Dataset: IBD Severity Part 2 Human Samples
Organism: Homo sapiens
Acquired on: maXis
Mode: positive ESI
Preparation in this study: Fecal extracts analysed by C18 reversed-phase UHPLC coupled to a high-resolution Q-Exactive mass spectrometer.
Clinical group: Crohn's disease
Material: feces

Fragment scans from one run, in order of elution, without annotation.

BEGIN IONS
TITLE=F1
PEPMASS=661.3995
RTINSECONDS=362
330.684 5
404.175 5
482.332 15
483.384 6
484.310 5
485.360 100
486.366 46
487.368 15
623.351 6
643.379 5
661.393 21
END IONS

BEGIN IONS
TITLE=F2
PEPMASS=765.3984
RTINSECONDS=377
465.245 82
683.004 100
END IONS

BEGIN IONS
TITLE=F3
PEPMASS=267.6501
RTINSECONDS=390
82.076 6
86.098 23
104.108 51
105.111 9
112.992 50
124.999 24
131.002 12
136.932 29
139.031 18
141.033 7
154.944 8
162.948 18
180.958 25
184.073 100
190.964 6
192.955 11
198.969 18
210.969 11
216.980 12
221.151 12
228.976 11
END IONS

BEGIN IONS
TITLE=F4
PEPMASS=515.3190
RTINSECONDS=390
104.107 54
146.983 4
313.280 5
459.248 100
460.252 10
END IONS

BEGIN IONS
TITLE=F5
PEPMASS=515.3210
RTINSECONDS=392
86.099 7
104.107 51
146.981 16
313.275 19
404.156 4
426.386 4
459.249 100
460.252 15
489.282 6
END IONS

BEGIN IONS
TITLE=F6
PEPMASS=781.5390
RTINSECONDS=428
345.243 3
497.129 3
555.229 3
661.468 4
723.421 4
781.528 100
END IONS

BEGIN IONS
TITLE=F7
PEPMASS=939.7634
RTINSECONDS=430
345.241 4
357.233 4
375.244 5
639.487 100
640.491 39
641.492 10
END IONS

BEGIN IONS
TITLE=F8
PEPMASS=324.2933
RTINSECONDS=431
62.060 21
65.039 7
67.055 55
69.070 16
77.038 8
79.055 25
81.070 96
82.073 6
83.086 20
91.054 24
93.070 30
94.075 6
95.086 100
96.089 8
97.065 9
97.101 7
98.060 18
105.070 18
107.086 26
109.101 40
119.085 23
121.102 13
123.117 6
133.103 11
135.115 5
137.135 5
147.117 12
306.283 21
END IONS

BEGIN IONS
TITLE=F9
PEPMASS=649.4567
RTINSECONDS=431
263.234 2
306.278 4
323.151 3
323.258 2
324.115 2
324.292 10
325.292 2
327.144 2
345.239 3
346.235 4
346.273 31
347.275 16
348.281 2
379.244 1
649.451 100
END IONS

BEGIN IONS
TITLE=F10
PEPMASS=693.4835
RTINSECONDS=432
339.226 3
346.274 4
487.169 3
587.338 2
661.452 3
693.478 100
END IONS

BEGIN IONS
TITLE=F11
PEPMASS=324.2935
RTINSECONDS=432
62.060 20
65.039 9
67.055 74
69.071 29
79.055 43
81.070 100
82.074 8
83.085 21
85.050 7
91.054 30
93.070 48
95.085 93
97.101 14
98.061 9
105.070 18
107.085 22
109.102 32
110.104 6
111.119 4
119.088 13
121.101 16
123.116 9
133.101 23
152.105 4
161.132 9
175.146 4
306.282 16
307.281 7
END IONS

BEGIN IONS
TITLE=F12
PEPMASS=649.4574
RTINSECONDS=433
244.980 4
345.243 5
346.272 29
428.914 4
546.684 3
649.449 100
END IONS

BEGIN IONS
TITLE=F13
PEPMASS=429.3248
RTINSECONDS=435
120.083 7
166.083 6
180.926 4
198.944 4
322.901 4
339.226 13
340.223 7
353.182 4
357.243 7
429.321 100
END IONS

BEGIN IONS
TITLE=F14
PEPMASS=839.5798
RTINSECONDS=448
674.691 4
839.570 100
END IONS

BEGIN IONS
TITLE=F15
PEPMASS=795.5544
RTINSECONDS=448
460.878 2
793.344 2
795.543 100
END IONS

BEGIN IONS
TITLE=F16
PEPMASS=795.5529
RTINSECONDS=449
249.112 1
795.545 100
END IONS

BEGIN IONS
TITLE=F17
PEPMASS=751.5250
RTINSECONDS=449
749.861 1
751.517 100
END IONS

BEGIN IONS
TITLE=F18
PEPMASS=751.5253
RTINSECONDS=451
226.921 1
751.519 100
END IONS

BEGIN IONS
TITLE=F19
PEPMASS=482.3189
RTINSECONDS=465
80.946 25
480.412 26
482.317 100
END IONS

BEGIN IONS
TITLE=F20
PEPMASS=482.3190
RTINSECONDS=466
225.043 29
281.055 23
299.062 24
482.314 100
END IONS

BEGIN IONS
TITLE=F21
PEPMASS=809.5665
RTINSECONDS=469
218.920 5
530.275 4
809.558 100
END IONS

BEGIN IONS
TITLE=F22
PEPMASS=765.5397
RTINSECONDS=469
765.536 100
END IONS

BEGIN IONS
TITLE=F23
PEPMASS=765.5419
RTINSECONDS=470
765.535 100
END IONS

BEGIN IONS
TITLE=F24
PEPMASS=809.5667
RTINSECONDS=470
226.949 6
333.175 5
809.560 100
END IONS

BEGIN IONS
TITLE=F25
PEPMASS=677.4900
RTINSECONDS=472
294.873 3
677.485 100
END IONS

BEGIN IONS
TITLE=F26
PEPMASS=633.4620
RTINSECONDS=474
199.021 1
455.350 13
456.352 7
614.419 1
631.385 20
631.452 2
633.455 100
END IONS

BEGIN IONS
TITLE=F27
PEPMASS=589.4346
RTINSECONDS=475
81.070 2
177.094 2
205.124 3
321.161 2
586.057 3
589.429 100
END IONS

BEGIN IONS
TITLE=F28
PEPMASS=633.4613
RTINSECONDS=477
104.994 5
455.353 18
456.357 5
631.379 12
633.460 100
END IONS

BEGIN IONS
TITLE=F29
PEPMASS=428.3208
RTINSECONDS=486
95.086 6
109.100 3
119.088 5
120.081 100
121.084 9
131.049 11
149.059 4
166.087 32
167.091 6
END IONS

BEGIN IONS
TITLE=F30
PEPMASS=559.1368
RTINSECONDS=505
80.947 4
225.043 3
225.068 3
301.210 2
302.078 2
302.218 3
355.068 2
357.069 5
530.223 3
559.132 100
END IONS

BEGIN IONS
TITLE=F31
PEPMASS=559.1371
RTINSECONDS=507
224.062 2
225.041 2
227.051 2
265.189 1
285.016 2
301.211 1
303.219 2
357.067 1
363.284 1
365.306 2
440.313 5
559.131 100
END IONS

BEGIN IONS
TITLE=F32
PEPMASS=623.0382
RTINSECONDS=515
291.945 4
331.957 4
351.958 4
352.945 4
353.956 5
393.972 16
413.980 10
415.975 12
455.986 13
457.980 4
475.993 19
477.993 30
478.993 4
540.007 87
541.009 9
558.019 25
623.032 100
END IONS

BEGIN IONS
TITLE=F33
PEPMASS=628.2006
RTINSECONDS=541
73.048 7
207.030 6
223.066 36
224.065 8
225.045 8
226.041 4
267.000 7
281.054 13
285.012 23
286.010 12
297.072 5
299.062 21
301.059 5
331.096 6
341.021 6
343.102 4
355.069 100
356.069 31
357.070 28
359.029 23
360.030 8
371.099 19
372.098 13
373.094 13
END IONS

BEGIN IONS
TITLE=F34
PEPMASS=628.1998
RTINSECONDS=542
167.055 16
223.067 49
224.065 7
225.042 37
240.102 7
267.000 20
281.052 14
285.008 34
297.082 7
299.063 49
300.069 23
331.102 24
332.106 6
341.022 13
342.016 7
344.008 7
355.069 100
356.073 30
357.071 18
358.071 7
359.032 31
360.030 8
361.030 10
371.102 18
372.105 11
429.091 14
598.394 7
END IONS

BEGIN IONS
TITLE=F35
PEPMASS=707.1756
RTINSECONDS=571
73.047 2
167.056 1
168.056 1
223.062 2
225.066 1
227.046 1
268.001 1
284.817 1
285.009 1
297.091 1
299.060 1
300.064 2
301.062 2
302.884 1
343.019 1
355.071 2
356.070 2
357.072 4
358.069 1
359.027 1
360.036 2
361.028 2
371.087 1
372.104 1
373.099 1
430.094 1
431.089 1
707.170 100
END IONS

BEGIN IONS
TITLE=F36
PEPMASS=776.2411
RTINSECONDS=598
149.045 6
167.056 7
223.065 30
225.045 13
239.096 7
267.004 10
281.052 27
285.006 8
297.084 18
299.062 39
301.061 11
341.020 17
343.011 8
355.072 100
356.068 35
357.068 31
359.030 24
360.026 27
371.100 65
372.108 12
373.075 10
373.103 10
415.036 9
429.089 17
430.084 21
431.091 8
445.126 10
505.106 7
END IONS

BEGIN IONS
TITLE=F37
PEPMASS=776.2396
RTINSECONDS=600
149.048 7
221.083 6
223.064 21
225.046 8
239.100 9
266.999 8
281.052 15
285.012 8
297.082 17
299.065 32
300.061 11
341.019 10
355.071 100
356.071 27
357.068 20
358.073 10
359.028 24
360.030 10
361.022 8
371.103 41
372.101 19
373.095 7
429.089 33
430.090 19
431.089 8
445.121 9
446.114 9
503.109 13
END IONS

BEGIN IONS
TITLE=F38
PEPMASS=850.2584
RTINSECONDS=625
73.048 4
223.065 20
224.064 6
225.043 5
239.097 4
281.054 11
297.083 9
299.063 24
300.061 7
341.015 10
355.070 100
356.072 36
357.067 18
358.065 5
359.029 21
360.029 8
371.102 59
372.103 14
373.098 11
415.041 4
429.090 28
430.089 11
431.090 6
445.121 17
446.124 8
447.122 6
503.104 5
504.112 5
END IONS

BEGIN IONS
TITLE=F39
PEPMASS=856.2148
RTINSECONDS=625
149.046 6
167.056 5
223.064 17
281.050 6
285.006 6
298.083 8
299.066 14
301.059 9
341.018 5
355.072 43
356.071 28
357.067 57
358.069 21
359.065 6
361.025 14
362.031 9
371.103 32
372.099 26
373.098 26
374.097 22
429.090 12
430.091 13
431.088 24
432.087 6
445.130 6
447.116 11
448.119 11
856.210 100
END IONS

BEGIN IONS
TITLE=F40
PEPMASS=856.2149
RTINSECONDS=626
149.044 6
223.063 12
225.057 9
297.083 5
298.077 6
299.066 13
300.065 11
355.069 41
356.071 21
357.068 40
358.068 12
359.028 10
360.028 10
361.026 10
371.101 12
372.105 17
373.100 31
374.092 6
417.022 6
418.032 5
429.094 10
430.091 10
431.089 15
445.119 6
447.120 8
448.121 8
505.104 6
856.209 100
END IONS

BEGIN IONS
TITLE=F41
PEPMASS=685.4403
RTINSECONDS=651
123.043 6
132.987 6
163.078 6
179.073 5
181.084 7
271.121 5
272.024 5
301.101 6
307.161 5
357.205 5
519.258 6
546.718 10
553.290 6
683.450 5
685.437 100
END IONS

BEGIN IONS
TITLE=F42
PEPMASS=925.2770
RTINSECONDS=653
223.067 28
239.094 5
281.050 14
282.057 5
285.009 8
297.083 12
298.080 7
299.062 28
341.022 8
355.071 68
356.068 32
357.071 19
359.031 6
360.024 6
371.103 100
372.106 29
373.098 22
374.102 6
375.091 9
429.088 32
430.088 18
431.088 11
445.118 37
446.119 15
447.107 14
448.116 6
503.106 7
516.276 6
END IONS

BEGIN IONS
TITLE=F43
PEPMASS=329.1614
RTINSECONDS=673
64.978 7
76.933 6
80.949 6
90.977 100
91.054 9
115.964 29
116.972 9
117.960 5
118.968 6
121.065 5
124.963 6
133.104 6
133.981 6
139.034 7
143.087 6
158.969 13
168.006 6
181.077 7
194.874 6
222.865 6
230.892 12
231.062 6
232.859 6
234.903 6
245.879 7
253.139 6
263.895 6
329.161 5
END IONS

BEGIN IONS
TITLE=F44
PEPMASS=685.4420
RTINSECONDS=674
685.436 100
END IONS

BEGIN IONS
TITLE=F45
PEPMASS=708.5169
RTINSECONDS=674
177.084 4
179.071 5
226.955 6
293.132 7
298.977 5
336.935 4
365.914 5
383.162 5
439.208 7
495.265 59
496.270 19
497.278 5
551.330 62
552.332 19
590.767 4
607.391 100
608.393 31
609.412 8
663.452 68
664.453 34
665.462 7
670.985 5
END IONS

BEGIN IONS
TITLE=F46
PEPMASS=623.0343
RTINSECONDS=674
90.976 10
148.982 7
158.965 6
179.071 6
238.111 6
317.209 8
323.156 6
333.010 6
387.001 5
393.972 9
415.976 12
455.993 13
458.000 10
476.001 8
477.986 18
478.986 7
540.008 71
558.015 11
602.026 6
621.503 8
623.029 100
END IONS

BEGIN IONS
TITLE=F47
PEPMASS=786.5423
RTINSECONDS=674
90.977 9
122.096 39
123.100 12
124.087 100
125.090 18
226.952 11
234.149 4
353.194 6
354.980 5
413.177 4
436.974 5
439.209 4
495.266 10
496.269 7
551.328 23
552.321 6
607.390 20
608.402 16
609.401 5
663.451 26
664.458 14
783.179 8
END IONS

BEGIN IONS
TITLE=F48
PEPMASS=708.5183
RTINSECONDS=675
103.012 3
148.986 3
196.990 3
200.955 4
439.212 7
481.236 3
495.265 69
496.274 28
551.328 74
552.332 46
553.332 7
607.327 3
607.391 100
608.397 30
609.394 13
663.454 74
664.460 35
665.456 6
666.477 3
END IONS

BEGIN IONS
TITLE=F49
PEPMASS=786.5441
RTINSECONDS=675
122.096 46
123.098 10
124.087 100
125.092 6
156.955 5
226.953 8
482.258 5
495.265 15
551.328 18
552.335 7
607.395 33
607.474 4
608.393 9
663.452 36
664.462 24
665.453 10
END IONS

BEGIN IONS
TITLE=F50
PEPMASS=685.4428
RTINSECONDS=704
80.949 3
132.986 3
158.964 3
181.086 7
216.924 3
226.955 6
267.117 2
311.140 2
400.990 2
685.436 100
END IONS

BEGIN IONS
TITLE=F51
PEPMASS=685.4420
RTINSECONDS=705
90.977 4
123.045 3
135.003 4
216.920 5
218.920 2
226.953 10
227.064 2
243.941 3
329.100 3
343.146 3
351.178 3
617.313 2
683.596 4
685.437 100
END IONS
